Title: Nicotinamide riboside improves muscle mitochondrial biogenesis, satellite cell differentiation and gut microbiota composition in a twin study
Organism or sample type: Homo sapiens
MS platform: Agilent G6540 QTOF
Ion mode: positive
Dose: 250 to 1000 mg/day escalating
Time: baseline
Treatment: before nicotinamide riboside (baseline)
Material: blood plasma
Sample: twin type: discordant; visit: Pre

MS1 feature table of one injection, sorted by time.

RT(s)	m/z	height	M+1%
122	601.215	4.0e2	-
122	346.130	3.8e2	-
122	402.236	1.0e3	-
122	195.147	5.7e2	-
122	213.145	4.8e2	-
122	761.584	4.6e2	-
122	169.133	4.4e2	-
123	983.606	7.0e2	78
123	243.207	6.1e2	-
123	391.341	5.6e2	-
123	1007.601	5.4e2	-
123	440.384	4.2e2	-
123	300.203	5.6e2	-
123	223.216	4.9e2	-
123	200.165	4.8e2	-
123	385.351	4.7e2	-
123	520.277	4.6e2	-
123	280.239	4.2e2	-
124	122.054	8.6e2	-
124	350.158	6.4e2	-
124	386.125	5.0e2	-
124	961.625	4.5e2	-
124	262.254	4.1e2	-
124	251.184	4.0e2	-
125	247.108	1.3e3	-
125	358.207	1.2e3	-
125	147.076	1.1e3	-
125	568.266	5.7e2	-
125	283.175	4.2e2	-
125	112.051	1.9e3	-
125	301.139	1.2e3	-
125	981.591	8.7e2	-
125	1001.562	5.4e2	-
125	289.293	5.3e2	-
125	999.545	4.2e2	-
125	134.117	4.0e2	-
126	129.066	9.8e2	-
126	323.170	7.5e2	-
126	296.161	7.4e2	-
126	376.160	7.4e2	-
